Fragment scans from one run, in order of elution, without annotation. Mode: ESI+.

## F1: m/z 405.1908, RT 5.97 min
<pre>
1) 105.0699: 158
2) 107.0860: 154
3) 119.0860: 182
4) 159.1170: 151
5) 171.1170: 157
6) 173.0968: 147
7) 281.1541: 174
8) 295.1694: 186
9) 299.1640: 168
10) 323.1647: 214
11) 341.1386: 164
12) 341.1756: 317
13) 359.1470: 189
14) 359.1875: 190
15) 369.1713: 253
16) 387.1346: 266
17) 387.1844: 413
18) 405.1918: 999
</pre>

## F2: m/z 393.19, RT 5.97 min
<pre>
1) 107.0859: 216
2) 119.0857: 223
3) 157.1016: 239
4) 159.1170: 208
5) 171.1169: 235
6) 173.0963: 211
7) 269.1537: 222
8) 283.1331: 217
9) 283.1690: 248
10) 301.1427: 283
11) 311.1643: 254
12) 329.1383: 316
13) 329.1751: 385
14) 347.1497: 323
15) 357.1705: 377
16) 375.1430: 486
17) 375.1823: 476
18) 393.1915: 999
</pre>

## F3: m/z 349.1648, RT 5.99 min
<pre>
1) 119.0856: 164
2) 121.1014: 182
3) 157.1017: 168
4) 171.1171: 191
5) 187.1123: 174
6) 197.1329: 182
7) 215.1072: 175
8) 225.1281: 174
9) 239.1432: 161
10) 243.1378: 212
11) 257.1536: 242
12) 267.1377: 167
13) 285.1487: 453
14) 303.1593: 359
15) 313.1430: 239
16) 331.1543: 491
17) 331.1914: 192
18) 349.1637: 999
</pre>

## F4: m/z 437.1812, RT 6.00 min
<pre>
1) 93.0701: 460
2) 107.0855: 675
3) 109.0647: 661
4) 119.0860: 506
5) 133.1017: 534
6) 135.0806: 466
7) 157.1015: 551
8) 161.0964: 466
9) 267.1388: 469
10) 313.1431: 534
11) 327.1593: 600
12) 355.1542: 890
13) 373.1637: 927
14) 391.1760: 564
15) 401.1534: 696
16) 401.2066: 628
17) 419.1640: 999
18) 419.2212: 487
</pre>

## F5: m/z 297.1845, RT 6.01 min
<pre>
1) 107.0858: 441
2) 109.0649: 430
3) 119.0859: 417
4) 121.1012: 443
5) 145.1014: 492
6) 177.0913: 531
7) 187.1119: 459
8) 191.1071: 603
9) 205.1224: 621
10) 219.1012: 470
11) 233.1171: 999
12) 233.1536: 541
13) 251.1246: 421
14) 261.1113: 448
15) 261.1474: 418
16) 261.1657: 420
17) 279.1225: 705
18) 297.1864: 502
</pre>

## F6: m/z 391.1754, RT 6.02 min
<pre>
1) 107.0856: 129
2) 119.0857: 117
3) 135.0807: 117
4) 145.1015: 109
5) 149.0236: 999
6) 159.1173: 109
7) 161.0966: 112
8) 223.1491: 110
9) 239.1432: 115
10) 281.1542: 148
11) 299.1644: 173
12) 309.1481: 163
13) 327.1594: 261
14) 345.1703: 214
15) 355.1535: 184
16) 355.1893: 135
17) 373.1651: 313
18) 391.1744: 959
</pre>

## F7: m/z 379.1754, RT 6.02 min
<pre>
1) 119.0857: 174
2) 157.1015: 157
3) 173.0964: 156
4) 213.1275: 172
5) 227.1075: 171
6) 241.1223: 157
7) 255.1380: 235
8) 269.1536: 307
9) 273.1485: 194
10) 283.1329: 154
11) 287.1640: 210
12) 297.1483: 350
13) 301.1432: 189
14) 315.1589: 537
15) 333.1699: 384
16) 343.1546: 403
17) 361.1651: 558
18) 379.1742: 999
</pre>

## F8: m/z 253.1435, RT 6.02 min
<pre>
1) 93.0699: 132
2) 97.0649: 271
3) 107.0857: 140
4) 119.0857: 154
5) 123.0805: 175
6) 133.1012: 134
7) 137.0964: 127
8) 147.1171: 176
9) 151.0759: 175
10) 151.1120: 180
11) 161.0965: 127
12) 175.1118: 131
13) 189.1278: 283
14) 193.1227: 284
15) 207.1383: 886
16) 217.1228: 452
17) 235.1330: 999
18) 253.1429: 738
</pre>

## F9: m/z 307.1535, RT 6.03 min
<pre>
1) 137.0600: 157
2) 145.1014: 161
3) 157.1014: 154
4) 159.1172: 175
5) 171.1172: 150
6) 173.0966: 164
7) 173.1329: 146
8) 187.1121: 156
9) 201.1278: 198
10) 215.1431: 178
11) 229.1227: 153
12) 243.1382: 348
13) 247.1326: 158
14) 261.1488: 278
15) 271.1331: 202
16) 289.1439: 353
17) 289.1798: 177
18) 307.1527: 999
</pre>

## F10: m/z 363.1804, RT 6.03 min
<pre>
1) 157.1015: 139
2) 185.1325: 139
3) 229.1222: 135
4) 239.1433: 148
5) 257.1540: 177
6) 271.1330: 185
7) 271.1671: 145
8) 281.1534: 149
9) 285.1484: 141
10) 299.1280: 187
11) 299.1642: 399
12) 303.1592: 144
13) 317.1385: 202
14) 317.1749: 231
15) 327.1595: 268
16) 345.1328: 252
17) 345.1703: 463
18) 363.1797: 999
</pre>

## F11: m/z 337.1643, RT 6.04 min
<pre>
1) 119.0857: 220
2) 133.1014: 213
3) 145.1013: 202
4) 159.1171: 211
5) 161.0962: 195
6) 171.1171: 228
7) 185.1327: 278
8) 213.1275: 241
9) 227.1431: 284
10) 231.1381: 303
11) 245.1537: 303
12) 255.1381: 285
13) 259.1330: 268
14) 273.1486: 557
15) 291.1591: 374
16) 301.1431: 476
17) 319.1543: 716
18) 337.1633: 999
</pre>

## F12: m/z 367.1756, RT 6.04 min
<pre>
1) 107.0856: 431
2) 109.0648: 394
3) 119.0856: 384
4) 145.1014: 385
5) 149.0965: 326
6) 157.1012: 326
7) 159.1172: 400
8) 161.0965: 338
9) 243.1384: 508
10) 257.1537: 606
11) 285.1486: 835
12) 289.1435: 356
13) 303.1588: 940
14) 313.1428: 401
15) 321.1699: 500
16) 331.1541: 888
17) 349.1653: 945
18) 367.1735: 999
</pre>

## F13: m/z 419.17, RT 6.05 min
<pre>
1) 95.0491: 452
2) 95.0857: 362
3) 109.0649: 462
4) 119.0855: 365
5) 159.1170: 378
6) 171.1170: 427
7) 281.1538: 362
8) 309.1482: 387
9) 327.1593: 456
10) 337.1429: 395
11) 337.1806: 371
12) 355.1539: 637
13) 355.1914: 398
14) 373.1660: 425
15) 383.1425: 386
16) 383.1880: 456
17) 401.1540: 999
18) 401.2076: 399
</pre>

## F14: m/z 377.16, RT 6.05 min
<pre>
1) 133.1014: 111
2) 159.1171: 115
3) 183.1173: 121
4) 199.1124: 111
5) 253.1223: 113
6) 267.1382: 150
7) 271.1328: 121
8) 285.1486: 219
9) 295.1327: 155
10) 295.1689: 136
11) 313.1434: 267
12) 313.1797: 201
13) 331.1541: 286
14) 341.1381: 146
15) 341.1758: 253
16) 359.1489: 389
17) 359.1875: 202
18) 377.1579: 999
</pre>

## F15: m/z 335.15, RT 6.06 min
<pre>
1) 157.1013: 157
2) 159.1172: 218
3) 171.1172: 170
4) 185.1329: 159
5) 201.1276: 162
6) 225.1281: 180
7) 229.1225: 186
8) 243.1380: 268
9) 253.1223: 164
10) 271.1330: 328
11) 271.1691: 223
12) 273.1482: 197
13) 289.1437: 363
14) 299.1277: 207
15) 299.1640: 267
16) 317.1385: 422
17) 317.1751: 280
18) 335.1474: 999
</pre>

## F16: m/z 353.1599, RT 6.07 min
<pre>
1) 109.0650: 351
2) 119.0857: 333
3) 159.1172: 379
4) 171.1168: 337
5) 187.1118: 337
6) 229.1231: 478
7) 243.1382: 597
8) 261.1480: 345
9) 271.1338: 537
10) 271.1655: 360
11) 275.1277: 437
12) 289.1436: 911
13) 307.1528: 633
14) 317.1385: 783
15) 317.1749: 528
16) 335.1488: 999
17) 335.1859: 476
18) 353.1590: 759
</pre>

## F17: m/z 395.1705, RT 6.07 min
<pre>
1) 107.0859: 277
2) 119.0859: 267
3) 133.1014: 279
4) 177.0914: 249
5) 187.1124: 253
6) 229.1222: 273
7) 243.1376: 272
8) 257.1540: 257
9) 271.1328: 282
10) 285.1487: 507
11) 303.1584: 371
12) 313.1433: 580
13) 331.1540: 738
14) 349.1651: 423
15) 359.1488: 520
16) 359.1866: 356
17) 377.1573: 644
18) 395.1682: 999
</pre>

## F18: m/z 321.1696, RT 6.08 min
<pre>
1) 107.0857: 170
2) 145.1013: 198
3) 157.1016: 196
4) 159.1169: 167
5) 171.1170: 177
6) 173.0966: 182
7) 201.1275: 180
8) 229.1225: 205
9) 229.1579: 156
10) 243.1384: 163
11) 257.1537: 367
12) 261.1489: 186
13) 275.1276: 183
14) 275.1642: 254
15) 285.1485: 305
16) 303.1221: 209
17) 303.1587: 466
18) 321.1689: 999
</pre>

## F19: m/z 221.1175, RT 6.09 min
<pre>
1) 99.0442: 243
2) 105.0700: 101
3) 107.0856: 115
4) 109.1014: 86
5) 119.0858: 132
6) 133.1013: 185
7) 135.0806: 138
8) 137.0599: 179
9) 137.0963: 137
10) 147.1171: 186
11) 161.0964: 276
12) 163.0756: 179
13) 165.0547: 97
14) 175.1119: 269
15) 179.1069: 647
16) 193.1225: 999
17) 203.1054: 205
18) 221.1170: 883
</pre>

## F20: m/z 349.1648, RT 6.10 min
<pre>
1) 119.0857: 142
2) 133.1015: 154
3) 145.1011: 153
4) 157.1017: 132
5) 171.1168: 166
6) 197.1326: 136
7) 225.1278: 144
8) 229.1228: 170
9) 243.1377: 205
10) 257.1537: 264
11) 267.1382: 195
12) 271.1326: 131
13) 285.1486: 386
14) 303.1589: 339
15) 313.1431: 276
16) 331.1543: 527
17) 331.1909: 180
18) 349.1637: 999
</pre>

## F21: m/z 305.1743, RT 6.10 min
<pre>
1) 119.0856: 86
2) 159.1172: 113
3) 171.1170: 96
4) 185.1327: 92
5) 187.1124: 90
6) 203.1063: 101
7) 221.1176: 225
8) 227.1430: 86
9) 231.1381: 99
10) 241.1225: 98
11) 241.1590: 94
12) 245.1535: 123
13) 259.1331: 131
14) 259.1696: 130
15) 269.1536: 104
16) 287.1283: 122
17) 287.1644: 246
18) 305.1745: 999
</pre>

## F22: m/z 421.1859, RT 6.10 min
<pre>
1) 107.0855: 121
2) 109.0647: 123
3) 119.0859: 112
4) 145.1014: 138
5) 157.1013: 119
6) 217.1781: 170
7) 269.1540: 123
8) 297.1475: 120
9) 311.1624: 182
10) 329.1736: 109
11) 339.1585: 212
12) 343.1532: 111
13) 357.1690: 222
14) 367.1523: 117
15) 375.1827: 173
16) 385.1612: 231
17) 403.1756: 320
18) 421.1852: 999
</pre>

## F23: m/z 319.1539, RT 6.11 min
<pre>
1) 119.0856: 113
2) 135.0442: 195
3) 145.1012: 103
4) 157.1017: 162
5) 159.1174: 136
6) 171.1169: 130
7) 185.1326: 179
8) 187.1123: 102
9) 213.1276: 174
10) 227.1432: 189
11) 245.1534: 129
12) 255.1380: 235
13) 273.1489: 335
14) 283.1332: 126
15) 283.1692: 112
16) 301.1434: 370
17) 301.1795: 170
18) 319.1534: 999
</pre>

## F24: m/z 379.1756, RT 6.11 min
<pre>
1) 107.0857: 156
2) 119.0856: 160
3) 145.1013: 150
4) 157.1014: 151
5) 213.1281: 152
6) 255.1384: 197
7) 269.1534: 221
8) 273.1486: 168
9) 287.1637: 178
10) 297.1480: 307
11) 301.1428: 183
12) 315.1590: 445
13) 319.1552: 159
14) 333.1700: 289
15) 343.1545: 384
16) 361.1267: 166
17) 361.1654: 493
18) 379.1740: 999
</pre>

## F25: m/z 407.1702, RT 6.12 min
<pre>
1) 95.0856: 150
2) 145.1013: 156
3) 159.1168: 173
4) 269.1536: 167
5) 283.1325: 151
6) 297.1486: 150
7) 298.2008: 214
8) 315.1591: 154
9) 325.1463: 210
10) 325.1750: 207
11) 343.1544: 354
12) 343.1920: 280
13) 361.1653: 237
14) 371.1451: 200
15) 371.1918: 209
16) 389.1588: 384
17) 389.1982: 298
18) 407.1676: 999
</pre>

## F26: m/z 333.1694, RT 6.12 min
<pre>
1) 119.0857: 120
2) 133.1012: 129
3) 157.1014: 161
4) 159.1172: 124
5) 171.1167: 130
6) 187.1119: 118
7) 199.1119: 134
8) 213.1279: 114
9) 227.1432: 193
10) 241.1593: 178
11) 243.1381: 186
12) 255.1378: 133
13) 269.1535: 390
14) 287.1641: 473
15) 297.1481: 193
16) 315.1226: 187
17) 315.1589: 999
18) 333.1694: 798
</pre>

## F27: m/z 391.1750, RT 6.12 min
<pre>
1) 107.0856: 105
2) 119.0856: 113
3) 133.1016: 106
4) 149.0236: 999
5) 157.1015: 124
6) 267.1377: 117
7) 281.1534: 131
8) 285.1486: 102
9) 299.1636: 152
10) 309.1486: 135
11) 313.1433: 107
12) 327.1221: 114
13) 327.1597: 275
14) 345.1709: 193
15) 355.1544: 158
16) 373.1648: 325
17) 373.2032: 102
18) 391.1745: 922
</pre>

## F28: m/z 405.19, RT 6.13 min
<pre>
1) 105.0698: 160
2) 107.0856: 165
3) 114.0915: 247
4) 145.1337: 248
5) 157.1012: 143
6) 173.0968: 137
7) 295.1687: 133
8) 299.1634: 129
9) 313.1794: 138
10) 323.1647: 157
11) 341.1377: 152
12) 341.1757: 296
13) 359.1448: 150
14) 359.1903: 182
15) 369.1685: 180
16) 387.1354: 196
17) 387.1826: 304
18) 405.1895: 999
</pre>

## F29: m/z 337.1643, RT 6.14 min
<pre>
1) 107.0856: 191
2) 119.0858: 194
3) 133.1010: 190
4) 157.1014: 186
5) 159.1170: 205
6) 171.1170: 243
7) 185.1326: 289
8) 213.1282: 229
9) 227.1430: 246
10) 231.1383: 319
11) 245.1537: 283
12) 255.1386: 308
13) 259.1328: 233
14) 273.1486: 521
15) 291.1592: 368
16) 301.1429: 434
17) 319.1543: 625
18) 337.1638: 999
</pre>

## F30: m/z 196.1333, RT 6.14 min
<pre>
1) 95.0857: 12
2) 105.0701: 26
3) 107.0857: 23
4) 109.1014: 11
5) 113.9638: 17
6) 122.0966: 22
7) 133.0649: 20
8) 136.0759: 11
9) 150.0915: 110
10) 150.1277: 33
11) 152.1073: 20
12) 163.0993: 16
13) 178.1229: 999
14) 196.1334: 750
</pre>

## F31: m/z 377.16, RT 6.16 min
<pre>
1) 83.0494: 201
2) 107.0857: 128
3) 129.0548: 561
4) 167.1434: 496
5) 229.1224: 130
6) 239.1639: 284
7) 267.1382: 117
8) 285.1483: 181
9) 295.1331: 112
10) 299.1637: 111
11) 313.1432: 223
12) 313.1799: 145
13) 331.1547: 239
14) 341.1406: 128
15) 341.1747: 124
16) 359.1488: 305
17) 359.1875: 199
18) 377.1578: 999
</pre>

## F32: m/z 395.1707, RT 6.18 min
<pre>
1) 95.0493: 375
2) 107.0856: 373
3) 109.0649: 414
4) 157.1014: 432
5) 159.1173: 424
6) 257.1546: 389
7) 271.1330: 384
8) 285.1486: 575
9) 297.1845: 497
10) 303.1587: 391
11) 313.1432: 565
12) 313.1794: 364
13) 331.1541: 999
14) 349.1655: 514
15) 359.1492: 774
16) 359.1871: 425
17) 377.1569: 960
18) 395.1662: 976
</pre>

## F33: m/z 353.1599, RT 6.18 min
<pre>
1) 119.0858: 421
2) 133.1014: 507
3) 145.1016: 399
4) 159.1173: 519
5) 173.1326: 395
6) 187.1117: 432
7) 229.1228: 515
8) 243.1381: 704
9) 261.1487: 423
10) 271.1338: 566
11) 275.1278: 488
12) 289.1434: 999
13) 307.1537: 656
14) 317.1385: 781
15) 317.1749: 489
16) 335.1490: 931
17) 335.1855: 510
18) 353.1578: 728
</pre>

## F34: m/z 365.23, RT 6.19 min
<pre>
1) 81.0701: 488
2) 93.0700: 536
3) 101.0598: 483
4) 105.0700: 682
5) 107.0857: 480
6) 119.0856: 474
7) 133.1014: 863
8) 237.1643: 489
9) 261.1644: 999
10) 279.1741: 513
11) 301.1431: 753
12) 301.1792: 454
13) 311.2003: 491
14) 319.1540: 680
15) 329.1380: 461
16) 329.1749: 495
17) 347.1489: 703
18) 347.1866: 559
</pre>

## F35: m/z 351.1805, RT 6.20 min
<pre>
1) 107.0857: 262
2) 109.0651: 170
3) 171.1170: 195
4) 185.1326: 178
5) 217.1230: 191
6) 241.1229: 185
7) 245.1538: 180
8) 259.1329: 179
9) 259.1693: 224
10) 269.1535: 268
11) 287.1278: 258
12) 287.1640: 400
13) 305.1381: 285
14) 305.1747: 242
15) 315.1589: 348
16) 333.1327: 263
17) 333.1703: 458
18) 351.1790: 999
</pre>

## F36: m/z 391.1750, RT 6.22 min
<pre>
1) 119.0854: 95
2) 145.1011: 90
3) 149.0236: 938
4) 167.0344: 104
5) 171.1173: 92
6) 239.1439: 115
7) 257.1279: 213
8) 281.1534: 104
9) 299.1640: 112
10) 309.1487: 155
11) 327.1591: 193
12) 327.1957: 101
13) 345.1704: 148
14) 355.1520: 136
15) 355.1927: 93
16) 373.1642: 350
17) 373.2032: 101
18) 391.1751: 999
</pre>

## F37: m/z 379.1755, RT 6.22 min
<pre>
1) 119.0858: 113
2) 121.1009: 107
3) 145.1012: 142
4) 171.1170: 110
5) 187.1115: 109
6) 199.1122: 115
7) 241.1221: 114
8) 255.1387: 153
9) 269.1540: 206
10) 273.1483: 124
11) 287.1636: 128
12) 297.1480: 279
13) 315.1587: 361
14) 319.1540: 111
15) 333.1696: 279
16) 343.1544: 283
17) 361.1650: 425
18) 379.1735: 999
</pre>

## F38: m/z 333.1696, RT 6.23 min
<pre>
1) 107.0858: 163
2) 119.0855: 152
3) 133.1012: 152
4) 145.1015: 154
5) 157.1015: 226
6) 171.1167: 177
7) 183.1170: 168
8) 185.1324: 161
9) 213.1280: 181
10) 227.1429: 159
11) 241.1227: 149
12) 241.1599: 170
13) 269.1536: 293
14) 287.1642: 325
15) 297.1483: 198
16) 315.1220: 234
17) 315.1589: 475
18) 333.1691: 999
</pre>

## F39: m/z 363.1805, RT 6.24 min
<pre>
1) 105.0701: 179
2) 119.0857: 135
3) 145.1012: 133
4) 157.1012: 171
5) 239.1432: 136
6) 253.1583: 139
7) 257.1533: 141
8) 271.1339: 141
9) 271.1693: 216
10) 281.1535: 158
11) 285.1486: 134
12) 299.1280: 149
13) 299.1638: 401
14) 317.1751: 288
15) 327.1594: 300
16) 345.1329: 212
17) 345.1701: 489
18) 363.1794: 999
</pre>

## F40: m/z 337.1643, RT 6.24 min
<pre>
1) 145.1013: 257
2) 157.1015: 230
3) 159.1170: 297
4) 171.1169: 328
5) 175.1116: 223
6) 185.1331: 257
7) 213.1279: 267
8) 217.1227: 232
9) 227.1430: 249
10) 231.1380: 365
11) 245.1539: 420
12) 255.1383: 395
13) 259.1329: 305
14) 273.1486: 746
15) 291.1595: 438
16) 301.1431: 505
17) 319.1541: 857
18) 337.1633: 999
</pre>

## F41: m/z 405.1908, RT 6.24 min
<pre>
1) 107.0855: 180
2) 109.0651: 137
3) 119.0857: 201
4) 133.1014: 145
5) 145.1015: 180
6) 157.1015: 177
7) 159.1171: 141
8) 209.1332: 138
9) 281.1529: 148
10) 295.1693: 148
11) 323.1639: 145
12) 341.1752: 284
13) 359.1484: 147
14) 359.1857: 171
15) 369.1703: 215
16) 387.1425: 206
17) 387.1823: 337
18) 405.1899: 999
</pre>

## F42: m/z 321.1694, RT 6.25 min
<pre>
1) 145.1013: 191
2) 157.1011: 225
3) 159.1167: 205
4) 171.1169: 193
5) 173.0964: 166
6) 187.1116: 202
7) 201.1277: 194
8) 215.1437: 206
9) 229.1228: 197
10) 229.1589: 235
11) 243.1378: 181
12) 257.1536: 446
13) 261.1492: 170
14) 275.1643: 314
15) 285.1486: 268
16) 303.1224: 176
17) 303.1587: 658
18) 321.1687: 999
</pre>

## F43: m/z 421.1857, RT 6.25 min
<pre>
1) 93.0701: 143
2) 107.0858: 192
3) 119.0857: 144
4) 121.1012: 152
5) 143.0858: 134
6) 157.1015: 142
7) 161.1289: 265
8) 171.1166: 140
9) 173.0966: 141
10) 297.1474: 132
11) 311.1635: 163
12) 315.1571: 133
13) 339.1588: 235
14) 357.1689: 345
15) 375.1823: 138
16) 385.1620: 244
17) 403.1744: 325
18) 421.1823: 999
</pre>

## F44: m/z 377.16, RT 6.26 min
<pre>
1) 119.0858: 116
2) 157.1012: 108
3) 171.1170: 163
4) 197.1328: 109
5) 267.1380: 141
6) 269.1539: 109
7) 271.1361: 112
8) 285.1483: 152
9) 295.1688: 126
10) 313.1430: 255
11) 313.1797: 200
12) 331.1545: 226
13) 331.1913: 107
14) 341.1387: 160
15) 341.1760: 175
16) 359.1487: 336
17) 359.1870: 216
18) 377.1579: 999
</pre>

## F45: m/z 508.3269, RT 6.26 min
<pre>
1) 93.0701: 70
2) 95.0857: 60
3) 110.0966: 844
4) 119.0857: 59
5) 120.0809: 62
6) 134.0965: 67
7) 135.1044: 66
8) 136.1122: 270
9) 162.1278: 121
10) 202.1590: 59
11) 246.1854: 280
12) 262.2173: 92
13) 290.2112: 164
14) 410.3070: 114
15) 416.3163: 82
16) 434.3268: 194
17) 472.3066: 247
18) 490.3172: 999
</pre>

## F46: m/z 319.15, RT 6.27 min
<pre>
1) 119.0857: 123
2) 133.1014: 115
3) 145.1012: 127
4) 157.1013: 142
5) 159.1171: 136
6) 171.1172: 140
7) 173.0968: 122
8) 185.1324: 126
9) 213.1276: 156
10) 227.1437: 146
11) 255.1383: 255
12) 259.1329: 135
13) 273.1487: 278
14) 283.1330: 122
15) 283.1695: 172
16) 301.1434: 295
17) 301.1797: 215
18) 319.1528: 999
</pre>

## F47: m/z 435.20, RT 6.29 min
<pre>
1) 105.0700: 372
2) 109.0649: 487
3) 119.0858: 571
4) 133.1014: 385
5) 135.0804: 451
6) 145.1012: 422
7) 157.1019: 518
8) 159.1172: 437
9) 161.0961: 373
10) 173.0964: 391
11) 197.1328: 418
12) 211.1122: 382
13) 325.1800: 474
14) 353.1756: 438
15) 371.1478: 489
16) 371.1869: 715
17) 399.1817: 592
18) 417.1935: 999
</pre>

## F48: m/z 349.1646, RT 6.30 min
<pre>
1) 119.0857: 165
2) 145.1014: 195
3) 157.1015: 173
4) 159.1169: 156
5) 171.1171: 185
6) 187.1122: 162
7) 197.1328: 180
8) 243.1384: 188
9) 257.1535: 275
10) 267.1382: 168
11) 285.1486: 434
12) 285.1847: 182
13) 303.1590: 401
14) 313.1434: 281
15) 313.1796: 164
16) 331.1540: 552
17) 331.1912: 213
18) 349.1639: 999
</pre>

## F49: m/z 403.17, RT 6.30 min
<pre>
1) 95.0856: 68
2) 105.0700: 61
3) 107.0856: 78
4) 109.0649: 75
5) 119.0857: 61
6) 135.0803: 69
7) 145.1015: 61
8) 159.1167: 75
9) 293.1534: 63
10) 311.1640: 74
11) 339.1636: 78
12) 339.1923: 78
13) 341.1747: 63
14) 357.1709: 123
15) 367.1544: 102
16) 385.1625: 153
17) 385.2090: 85
18) 403.1738: 999
</pre>

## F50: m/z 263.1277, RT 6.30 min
<pre>
1) 83.0494: 175
2) 105.0700: 262
3) 121.0650: 278
4) 133.0649: 192
5) 133.1013: 106
6) 135.0806: 297
7) 147.1171: 135
8) 151.0756: 706
9) 161.1326: 115
10) 171.1171: 141
11) 175.1120: 231
12) 179.0706: 115
13) 189.1276: 294
14) 193.1225: 168
15) 199.1120: 154
16) 217.1228: 999
17) 235.1332: 303
18) 263.1270: 392
</pre>

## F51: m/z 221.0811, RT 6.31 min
<pre>
1) 105.0700: 61
2) 119.0857: 99
3) 133.0651: 54
4) 133.1013: 70
5) 137.0600: 54
6) 147.0807: 65
7) 147.1170: 59
8) 151.0754: 81
9) 157.1014: 51
10) 161.0963: 74
11) 165.0544: 47
12) 175.0757: 113
13) 175.1118: 89
14) 179.0705: 999
15) 193.0862: 86
16) 203.0706: 46
17) 203.1066: 95
18) 221.0818: 276
</pre>

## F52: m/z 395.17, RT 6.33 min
<pre>
1) 93.0701: 380
2) 133.1014: 393
3) 135.0808: 374
4) 145.1013: 370
5) 157.1014: 406
6) 173.0966: 423
7) 229.1221: 386
8) 271.1324: 400
9) 285.1480: 602
10) 303.1591: 409
11) 313.1428: 563
12) 313.1796: 428
13) 331.1540: 947
14) 331.1911: 375
15) 349.1656: 472
16) 359.1486: 735
17) 359.1872: 449
18) 377.1567: 999
</pre>

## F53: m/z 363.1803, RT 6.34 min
<pre>
1) 119.0854: 118
2) 157.1012: 115
3) 171.1169: 114
4) 187.1121: 110
5) 197.1322: 116
6) 199.1123: 119
7) 257.1538: 146
8) 271.1353: 142
9) 271.1685: 180
10) 281.1537: 176
11) 285.1485: 111
12) 299.1638: 326
13) 317.1385: 125
14) 317.1751: 257
15) 327.1588: 228
16) 345.1327: 154
17) 345.1708: 410
18) 363.1793: 999
</pre>

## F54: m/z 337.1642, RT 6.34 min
<pre>
1) 107.0857: 144
2) 133.1013: 149
3) 145.1014: 138
4) 157.1015: 144
5) 159.1172: 154
6) 185.1327: 175
7) 217.1222: 146
8) 227.1434: 176
9) 231.1382: 176
10) 245.1540: 219
11) 255.1384: 203
12) 259.1331: 147
13) 273.1488: 369
14) 291.1594: 312
15) 301.1433: 278
16) 319.1544: 495
17) 319.1906: 136
18) 337.1631: 999
</pre>

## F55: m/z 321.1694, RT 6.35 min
<pre>
1) 107.0857: 167
2) 119.0859: 157
3) 145.1016: 177
4) 159.1169: 166
5) 171.1168: 160
6) 173.0966: 143
7) 173.1327: 150
8) 175.1120: 154
9) 187.1123: 144
10) 197.1330: 143
11) 215.1434: 166
12) 257.1536: 299
13) 261.1487: 242
14) 275.1643: 290
15) 285.1485: 237
16) 303.1230: 170
17) 303.1590: 575
18) 321.1689: 999
</pre>

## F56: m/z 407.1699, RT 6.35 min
<pre>
1) 93.0700: 177
2) 95.0855: 170
3) 105.0698: 169
4) 107.0855: 177
5) 109.0651: 175
6) 157.1011: 167
7) 173.0959: 169
8) 255.1383: 172
9) 269.1537: 183
10) 297.1481: 205
11) 325.1802: 229
12) 343.1545: 293
13) 343.1916: 263
14) 353.1761: 184
15) 371.1877: 352
16) 389.1525: 305
17) 389.2019: 294
18) 407.1674: 999
</pre>

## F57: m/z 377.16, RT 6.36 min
<pre>
1) 105.0698: 111
2) 107.0856: 110
3) 157.1012: 113
4) 225.1279: 115
5) 239.1428: 116
6) 257.1537: 123
7) 267.1385: 110
8) 285.1489: 195
9) 295.1330: 134
10) 295.1689: 116
11) 313.1433: 296
12) 313.1801: 206
13) 331.1541: 570
14) 341.1383: 140
15) 341.1759: 168
16) 359.1488: 398
17) 359.1873: 227
18) 377.1581: 999
</pre>

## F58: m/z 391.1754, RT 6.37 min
<pre>
1) 119.0857: 82
2) 145.1013: 95
3) 149.0235: 999
4) 157.1013: 90
5) 159.1168: 87
6) 167.0340: 102
7) 256.1697: 139
8) 281.1542: 115
9) 285.1479: 87
10) 299.1641: 113
11) 327.1591: 192
12) 327.1964: 93
13) 345.1700: 165
14) 355.1554: 129
15) 355.1896: 118
16) 373.1645: 264
17) 373.2074: 119
18) 391.1740: 806
</pre>

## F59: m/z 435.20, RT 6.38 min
<pre>
1) 81.0701: 268
2) 93.0700: 281
3) 107.0855: 309
4) 109.0648: 285
5) 119.0855: 295
6) 121.1012: 317
7) 123.0807: 292
8) 133.1012: 385
9) 135.0805: 260
10) 145.1018: 389
11) 151.0757: 274
12) 159.1170: 296
13) 311.1632: 263
14) 353.1757: 455
15) 371.1865: 527
16) 399.1792: 419
17) 417.1948: 588
18) 435.2048: 999
</pre>

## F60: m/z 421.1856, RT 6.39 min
<pre>
1) 95.0856: 135
2) 107.0857: 177
3) 119.0857: 151
4) 135.0803: 141
5) 157.1008: 136
6) 159.1491: 155
7) 161.0963: 158
8) 269.1526: 147
9) 311.1628: 147
10) 315.1581: 135
11) 339.1579: 210
12) 343.1557: 139
13) 357.1674: 293
14) 367.1517: 134
15) 375.1801: 217
16) 385.1612: 286
17) 403.1705: 359
18) 421.1815: 999
</pre>

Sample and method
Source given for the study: environmental samples
MS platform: Q Exactive
Extract: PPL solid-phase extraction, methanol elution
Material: seawater dissolved organic matter
Method: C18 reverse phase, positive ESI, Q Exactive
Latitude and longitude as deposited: 34.85 N, 121.49 W
Study: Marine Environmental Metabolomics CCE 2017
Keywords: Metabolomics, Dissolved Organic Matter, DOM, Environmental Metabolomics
